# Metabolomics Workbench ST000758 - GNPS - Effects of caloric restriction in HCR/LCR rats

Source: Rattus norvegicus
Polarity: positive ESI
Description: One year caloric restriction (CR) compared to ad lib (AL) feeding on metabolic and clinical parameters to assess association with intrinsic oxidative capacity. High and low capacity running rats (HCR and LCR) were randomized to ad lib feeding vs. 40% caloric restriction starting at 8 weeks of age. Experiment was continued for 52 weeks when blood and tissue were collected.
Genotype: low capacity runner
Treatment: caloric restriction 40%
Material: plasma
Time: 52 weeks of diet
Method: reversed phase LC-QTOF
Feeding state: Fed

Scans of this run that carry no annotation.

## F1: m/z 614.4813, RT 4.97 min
-----
367.3384  6.4
369.3510  100.0
597.4554  11.7
614.4761  24.4
-----

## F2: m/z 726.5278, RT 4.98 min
-----
102.1282  2.6
184.0721  2.6
277.2117  2.2
335.2392  2.0
369.3513  2.0
383.3305  2.2
397.2915  1.9
397.3080  3.7
435.2780  1.9
491.4112  4.8
567.3824  6.2
589.4833  7.1
605.4812  1.8
684.2354  2.6
685.2296  42.6
691.4965  2.9
709.5208  3.2
726.5318  100.0
-----

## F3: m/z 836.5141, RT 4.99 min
-----
184.0734  24.1
777.4608  11.3
801.5807  5.3
818.5753  100.0
836.5141  58.9
-----

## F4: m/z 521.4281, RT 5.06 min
-----
59.0628  37.9
88.1122  3.7
184.0771  2.6
223.0487  3.3
271.2031  6.9
279.1111  4.1
305.0315  3.7
335.1823  5.6
361.0954  21.3
417.1555  62.4
461.2608  2.7
504.4004  4.3
521.4289  100.0
-----

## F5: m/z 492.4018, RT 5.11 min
-----
60.0849  4.9
102.1280  100.0
251.0458  32.8
307.1075  43.6
363.1727  85.4
419.2350  68.4
475.2846  40.7
475.3028  51.0
492.3976  52.3
-----

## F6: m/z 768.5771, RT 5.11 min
-----
365.1903  5.1
367.3329  26.8
369.3512  23.0
383.1888  4.5
383.3302  100.0
384.3381  6.8
589.4891  5.9
609.5165  4.9
697.5125  19.5
708.4317  6.1
715.5259  12.5
715.5471  6.9
733.5346  45.8
750.5421  16.3
751.5425  25.6
768.5680  94.2
-----

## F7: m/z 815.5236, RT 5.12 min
-----
184.0736  29.8
185.0692  7.6
219.1761  82.8
367.3338  10.7
369.3437  9.4
413.2608  29.7
564.3468  15.0
580.3411  21.1
658.3622  12.6
658.4003  9.0
686.3823  11.0
714.4322  7.5
797.5276  11.9
797.5544  29.0
797.5879  100.0
798.4878  31.7
798.5242  17.8
806.6006  11.9
-----

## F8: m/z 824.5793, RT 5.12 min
-----
184.0728  6.7
641.5074  11.8
765.4995  18.8
806.5635  29.1
824.5720  100.0
-----

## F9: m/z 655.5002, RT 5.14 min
-----
59.0645  48.0
135.0766  12.7
184.0744  24.1
195.1123  15.3
287.1129  13.9
325.2177  19.7
367.3206  18.3
369.3533  81.0
370.3445  78.8
393.0714  16.2
431.1324  5.7
449.1507  55.0
449.1743  28.9
582.2419  26.4
637.2855  41.4
637.3033  34.5
638.3207  100.0
638.4760  48.3
-----

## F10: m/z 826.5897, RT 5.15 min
-----
184.0732  17.2
808.5813  100.0
826.5877  62.3
-----

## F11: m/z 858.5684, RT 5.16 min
-----
59.0623  1.0
184.0728  6.3
799.5217  1.1
800.5778  21.6
826.5747  1.0
840.5544  13.5
858.5671  100.0
-----

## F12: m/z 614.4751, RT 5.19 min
-----
369.3509  100.0
579.4403  20.0
614.4767  30.0
-----

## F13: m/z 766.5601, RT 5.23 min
-----
184.0727  4.3
331.1847  2.4
359.2558  1.8
367.3395  5.3
369.3519  10.6
383.3290  39.5
384.3326  3.1
437.3302  3.2
475.3033  2.1
607.4192  3.6
615.4990  3.8
706.4191  3.4
706.4484  2.0
713.4977  7.5
731.5380  19.0
748.5280  13.3
749.5333  17.7
766.5535  100.0
-----

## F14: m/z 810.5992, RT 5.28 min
-----
184.0730  18.4
792.5869  56.9
810.5951  100.0
-----

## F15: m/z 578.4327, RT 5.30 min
-----
59.0625  13.4
159.1002  13.8
169.0421  2.2
199.1743  2.4
283.2384  2.9
367.3310  35.4
369.3412  6.6
369.3601  3.3
383.3341  10.1
384.3355  10.1
384.3443  3.4
384.3697  5.1
385.3458  33.3
525.4689  7.9
537.3909  19.2
543.4304  19.0
543.4516  12.0
578.4364  100.0
-----

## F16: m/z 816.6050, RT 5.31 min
-----
184.0730  17.5
369.3593  4.6
701.5571  4.6
798.5930  100.0
816.5980  86.4
-----

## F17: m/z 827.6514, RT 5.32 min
-----
184.0733  17.4
809.5853  100.0
-----

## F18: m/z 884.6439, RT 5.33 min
-----
184.0727  13.2
808.5815  100.0
826.5908  71.6
866.5583  5.8
-----

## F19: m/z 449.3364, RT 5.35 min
-----
59.0628  94.6
449.3374  100.0
-----

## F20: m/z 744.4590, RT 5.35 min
-----
163.1137  12.3
179.1059  8.4
184.0696  12.0
219.1738  100.0
369.3511  12.5
369.3735  7.8
520.2006  5.5
632.3334  29.8
688.3849  42.5
688.4160  4.3
709.5251  12.9
727.4720  6.6
744.4581  9.9
744.4698  10.7
-----

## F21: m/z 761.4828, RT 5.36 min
-----
163.1142  3.2
179.1085  2.2
184.0745  3.8
219.1735  47.6
369.3524  4.7
370.3503  3.2
526.2869  8.7
576.2682  6.1
602.5357  3.5
632.3317  42.0
688.3884  35.6
701.4200  2.2
703.5572  7.1
743.5439  3.4
744.4566  42.5
761.4840  100.0
-----

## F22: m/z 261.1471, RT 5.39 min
-----
98.9767  100.0
99.9790  26.0
140.0013  40.2
141.0107  14.8
141.0367  23.2
158.0197  7.5
158.9965  40.0
159.0344  25.9
159.0602  15.1
159.9912  22.8
160.0046  28.1
160.0359  23.7
201.0293  10.6
201.0682  12.8
201.1131  8.5
219.0221  8.9
220.0489  11.1
244.2289  18.8
-----

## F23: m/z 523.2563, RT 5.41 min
-----
77.0394  1.0
107.0494  3.9
131.0491  1.7
131.0851  3.4
133.0664  2.0
144.0563  1.3
145.0662  1.1
147.0776  1.1
159.0196  6.2
159.0800  25.0
215.0824  6.9
253.1252  1.8
432.3687  1.2
464.3310  1.9
523.2601  100.0
-----

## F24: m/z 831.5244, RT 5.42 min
-----
184.0724  14.3
186.0772  4.3
219.1746  13.1
350.1731  6.3
401.1974  4.5
568.3352  8.7
702.3734  4.4
771.5391  7.4
772.5315  6.3
786.5055  100.0
813.6083  72.4
-----

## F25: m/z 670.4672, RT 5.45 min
-----
119.0858  20.4
519.3643  4.1
653.4373  100.0
670.4645  44.3
-----

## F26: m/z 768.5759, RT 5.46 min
-----
184.0722  3.0
347.1849  4.9
365.1958  13.3
367.3341  16.5
369.3517  70.5
383.2073  4.3
383.3305  32.2
715.5191  4.8
715.5433  3.1
733.5394  21.3
750.5594  4.7
751.5453  15.3
768.5680  100.0
-----

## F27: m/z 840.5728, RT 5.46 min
-----
184.0722  11.2
431.3500  8.1
432.3541  12.9
433.3575  6.8
780.5540  5.3
822.5955  49.2
840.5771  100.0
-----

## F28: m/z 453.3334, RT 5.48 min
-----
88.1129  1.4
187.0370  21.3
435.3801  4.7
453.3333  100.0
-----

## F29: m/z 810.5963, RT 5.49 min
-----
184.0722  16.3
792.5888  58.1
810.5950  100.0
-----

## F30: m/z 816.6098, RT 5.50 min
-----
184.0732  18.4
798.5982  100.0
816.6042  91.5
-----

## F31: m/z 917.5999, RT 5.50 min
-----
217.1666  3.6
219.1752  32.1
468.2154  7.1
469.3593  22.1
470.3642  26.4
471.3750  16.4
519.1983  6.2
524.2775  16.0
552.3497  7.6
575.2645  4.5
631.3246  9.9
665.5065  4.2
687.3906  5.7
742.4297  4.0
743.4338  3.6
759.4655  4.1
770.5110  8.1
917.5953  100.0
-----

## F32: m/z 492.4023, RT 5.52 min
-----
102.1281  89.9
307.1104  29.0
325.2109  4.2
363.1697  54.4
419.2354  59.5
429.3734  21.8
447.3466  4.9
447.3705  13.2
475.2992  100.0
492.3985  57.3
-----

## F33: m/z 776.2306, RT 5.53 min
-----
184.0722  3.8
223.0628  4.3
267.0011  3.1
281.0496  10.6
297.0831  5.7
299.0609  3.2
341.0164  12.6
355.0691  34.6
359.0279  2.7
371.1010  37.3
415.0307  2.2
429.0903  15.7
445.1221  19.0
503.1063  14.0
519.1373  5.5
593.4533  2.6
741.1896  14.5
776.2300  100.0
-----

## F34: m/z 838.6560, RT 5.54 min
-----
184.0736  23.6
431.3520  100.0
448.3950  4.3
779.5095  8.6
780.5519  33.0
820.6138  74.7
821.6116  5.6
-----

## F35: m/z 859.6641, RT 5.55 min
-----
184.0732  8.7
413.2650  39.5
469.3321  2.0
469.3638  4.9
841.5618  4.4
841.6273  1.6
859.6554  100.0
-----

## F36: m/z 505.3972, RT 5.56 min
-----
59.0625  47.9
371.3679  4.9
392.2329  5.0
470.3739  18.9
505.4014  100.0
-----

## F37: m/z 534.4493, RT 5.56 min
-----
88.1133  89.8
369.3566  5.3
383.3296  10.7
397.0427  14.6
439.1157  5.7
451.7473  9.7
454.3744  5.9
517.3390  8.3
517.4369  12.5
534.4465  100.0
-----

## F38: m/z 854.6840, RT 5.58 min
-----
149.0229  11.1
167.0352  4.0
184.0726  22.0
279.1582  4.6
391.2835  69.5
408.3149  5.9
429.3698  18.8
447.3464  26.8
836.6114  100.0
854.6959  6.6
-----

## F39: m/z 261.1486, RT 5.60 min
-----
71.9550  9.9
98.9771  100.0
99.9845  5.0
116.9882  12.6
140.0042  15.4
141.0014  21.6
158.0112  14.7
158.9948  18.0
159.0009  6.5
159.0341  26.2
160.0413  32.8
201.0737  29.4
-----

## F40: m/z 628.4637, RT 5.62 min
-----
161.1321  5.1
223.0651  4.4
341.1810  9.7
355.0731  10.7
367.3334  7.5
369.3498  100.0
370.3517  5.3
371.1035  15.1
383.3588  5.8
415.2666  4.7
433.2728  6.8
506.3577  12.9
575.4836  7.3
575.5084  4.3
593.4976  10.3
610.4337  4.3
611.4348  9.3
628.4671  95.4
-----

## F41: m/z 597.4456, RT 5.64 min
-----
121.0973  7.3
147.1195  16.2
161.1253  12.7
175.1491  6.6
215.1814  14.7
228.1273  7.6
243.2084  10.4
369.3491  74.8
370.3364  6.4
370.3562  44.2
372.9391  16.1
383.3405  19.6
507.3828  64.1
579.4250  30.1
579.4391  8.0
579.4601  100.0
580.4383  6.0
580.4543  12.0
-----

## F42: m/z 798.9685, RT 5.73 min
-----
149.0224  25.4
167.0331  4.9
184.0739  17.1
261.1458  6.2
279.1589  8.2
369.3540  8.5
391.2859  100.0
392.2841  5.4
591.4656  4.2
605.4902  4.2
745.5909  13.1
763.5639  4.1
763.5923  7.1
780.5464  9.4
780.5770  25.9
-----

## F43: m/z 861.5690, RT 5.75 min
-----
217.1578  5.6
219.1737  44.0
468.2146  7.6
519.1941  12.3
524.2736  26.6
552.3409  9.0
575.2599  14.6
630.3118  4.9
631.3210  33.4
687.3837  16.0
742.4427  8.7
743.4468  19.4
759.4615  6.8
760.4719  5.1
770.5077  11.7
801.5419  6.8
844.5514  18.4
861.5731  100.0
-----

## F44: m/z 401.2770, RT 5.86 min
-----
162.9458  15.1
184.0716  5.0
264.2670  9.0
362.2579  30.4
371.2646  100.0
371.7615  5.6
380.2713  10.0
-----

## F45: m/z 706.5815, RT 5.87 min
-----
184.0730  26.0
185.0760  11.8
186.0775  8.3
187.0808  1.1
688.5647  1.3
706.5802  100.0
-----

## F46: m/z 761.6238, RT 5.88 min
-----
184.0726  25.6
703.5715  100.0
761.6215  15.8
-----

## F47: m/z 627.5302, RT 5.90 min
-----
119.0878  0.5
203.1772  0.9
243.2074  0.6
261.2234  0.7
262.2298  0.9
313.2725  2.0
314.2777  2.7
335.2548  1.3
336.2606  1.6
341.3065  10.8
369.3515  1.1
370.3545  0.7
395.3138  0.6
463.3593  0.8
574.4886  8.2
591.4957  0.7
592.4984  10.3
627.5333  100.0
-----

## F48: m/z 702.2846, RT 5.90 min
-----
184.0729  100.0
223.0650  5.9
281.0482  6.1
341.0212  11.2
355.0722  17.2
367.3211  15.8
369.3549  37.4
371.1009  5.3
383.3299  5.4
384.3333  9.0
429.0860  9.5
445.1108  7.7
445.1423  7.7
667.5344  16.5
685.4976  9.6
-----

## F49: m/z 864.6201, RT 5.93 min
-----
184.0731  12.1
806.5664  100.0
846.6151  8.1
864.6155  49.9
-----

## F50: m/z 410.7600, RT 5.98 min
-----
149.0228  8.8
150.0259  5.6
319.1946  100.0
337.2075  17.9
393.2968  6.9
410.7621  31.5
-----

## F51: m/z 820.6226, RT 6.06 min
-----
184.0728  16.3
293.2099  31.3
369.3514  27.9
493.3887  57.9
505.3434  4.3
507.3665  4.6
521.3489  100.0
547.3582  7.6
631.4932  83.0
733.5555  19.5
760.5695  5.5
761.4477  12.4
767.6028  4.5
785.5914  26.2
789.5137  4.4
802.5349  5.0
802.5646  7.4
803.6068  28.7
-----

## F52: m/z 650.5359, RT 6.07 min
-----
277.2188  5.5
313.2760  12.9
339.2878  6.4
369.3526  5.9
615.4956  100.0
633.5103  28.8
650.5276  13.9
-----

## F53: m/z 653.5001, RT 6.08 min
-----
335.2585  4.8
336.2625  5.8
339.2896  8.9
340.2927  9.8
369.3514  6.1
370.3535  4.9
600.5057  64.9
618.5151  100.0
-----

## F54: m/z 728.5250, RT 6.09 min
-----
146.9833  7.1
184.0733  29.3
365.3163  5.9
367.3385  15.1
369.3504  31.3
383.3308  20.7
384.3306  5.5
455.3060  6.6
523.5256  5.8
544.5140  5.5
545.4519  9.4
545.5065  33.5
668.4992  8.5
669.4447  17.5
669.5012  100.0
675.5148  8.9
693.5372  35.6
711.5336  12.0
-----

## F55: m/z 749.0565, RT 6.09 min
-----
184.0726  43.9
369.3615  13.2
370.3607  5.9
380.2060  5.4
383.3327  16.8
384.3260  3.5
437.3291  12.0
451.2985  8.4
476.3099  3.9
599.5048  4.4
713.5670  6.7
719.5284  7.1
730.5607  8.1
730.5989  3.9
731.5136  6.8
731.5605  8.1
732.5502  10.4
749.0597  100.0
-----

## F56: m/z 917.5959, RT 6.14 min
-----
163.1120  2.0
217.1609  3.7
219.1734  22.4
307.1138  2.2
346.1772  2.6
362.1706  5.2
363.1753  2.2
524.2714  3.5
525.2824  5.3
564.3431  9.3
581.3389  4.1
687.3807  3.0
742.4348  2.5
743.4450  9.4
782.5306  1.8
799.5092  43.7
900.6357  2.0
917.5948  100.0
-----

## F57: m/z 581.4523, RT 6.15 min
-----
277.1803  5.5
369.3514  4.4
463.4154  11.9
519.4762  66.3
529.4589  6.4
547.4711  33.1
564.4973  100.0
-----

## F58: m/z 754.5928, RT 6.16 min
-----
146.9810  4.4
184.0727  9.7
333.2078  5.3
351.2157  5.7
367.3335  100.0
369.3495  38.3
370.3551  6.0
383.3320  9.6
384.3359  7.5
385.3399  9.0
549.4891  8.7
571.4670  28.2
695.4599  44.2
701.5579  5.8
719.5601  14.4
737.5532  5.7
-----

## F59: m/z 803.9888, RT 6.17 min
-----
184.0739  65.0
185.0753  5.2
369.3519  10.7
370.3557  11.6
413.2632  6.7
603.5295  9.2
621.4827  21.2
745.4770  19.2
758.5665  4.2
782.5688  85.7
783.5691  100.0
784.5704  25.4
784.6048  4.4
785.5841  15.6
786.5529  4.8
-----

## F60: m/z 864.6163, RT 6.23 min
-----
184.0731  17.1
526.3320  9.0
608.3140  4.6
782.5552  9.1
804.5432  10.1
806.5651  100.0
829.6359  5.2
846.6309  44.2
-----

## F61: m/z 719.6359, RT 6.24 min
-----
184.0735  100.0
185.0763  33.8
186.0773  13.4
701.5815  4.6
-----

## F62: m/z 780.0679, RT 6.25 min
-----
184.0735  46.0
185.0762  6.1
758.5659  73.2
759.5699  100.0
760.5724  45.9
-----

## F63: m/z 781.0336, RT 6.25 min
-----
146.9821  4.3
184.0732  67.6
185.0757  12.8
186.0781  5.1
575.5005  7.4
597.4849  27.7
598.4880  7.3
721.4739  31.7
722.4811  6.8
758.5643  41.0
759.5670  92.6
760.5718  100.0
761.5732  53.0
762.5799  11.4
-----

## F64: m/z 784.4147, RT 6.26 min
-----
184.0736  100.0
185.0766  38.5
186.0777  15.5
782.0499  8.4
-----

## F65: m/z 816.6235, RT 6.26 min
-----
184.0731  13.2
758.5674  100.0
816.6149  22.8
-----

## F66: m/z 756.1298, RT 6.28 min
-----
125.0020  4.7
184.0743  100.0
367.3343  15.4
367.3554  12.0
368.3415  17.1
369.3477  12.4
369.3635  9.4
370.3596  24.0
371.3524  5.6
736.5557  9.2
739.4869  5.2
-----

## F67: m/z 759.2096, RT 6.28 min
-----
86.0980  4.1
125.0003  8.5
184.0733  100.0
185.0760  20.6
757.1338  7.1
-----

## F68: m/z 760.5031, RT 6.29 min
-----
125.0003  6.7
184.0735  100.0
185.0764  58.1
186.0781  33.7
758.1331  17.6
-----

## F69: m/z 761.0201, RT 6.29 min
-----
125.0004  5.0
184.0738  100.0
185.0768  40.7
186.0779  17.4
758.1305  5.0
-----

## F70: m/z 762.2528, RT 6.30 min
-----
184.0737  100.0
185.0762  41.7
186.0777  36.8
187.0802  8.7
748.5801  8.2
758.5679  13.9
759.5722  8.8
-----

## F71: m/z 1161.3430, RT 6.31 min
-----
184.0720  9.7
758.5652  80.7
759.5681  20.3
780.5468  24.7
781.5511  14.0
782.5663  100.0
783.5679  14.3
784.5815  6.4
804.5508  8.8
805.5519  9.1
806.5623  12.2
1161.3390  40.3
-----

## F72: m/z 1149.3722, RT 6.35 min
-----
184.0723  8.3
758.5660  100.0
759.5688  26.2
760.5729  4.1
780.5491  14.1
781.5502  14.1
782.5611  47.1
783.5714  4.1
-----

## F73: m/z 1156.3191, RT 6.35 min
-----
184.0734  8.0
758.5657  63.4
759.5690  78.5
760.5704  48.8
761.5730  13.4
762.5763  3.3
784.5812  24.1
785.5856  19.4
786.5859  6.1
1156.3207  100.0
-----

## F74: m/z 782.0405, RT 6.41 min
-----
184.0732  100.0
598.4869  6.3
722.4727  8.0
758.5652  11.4
759.5702  11.6
760.5755  13.7
761.5677  6.3
780.0497  4.0
-----
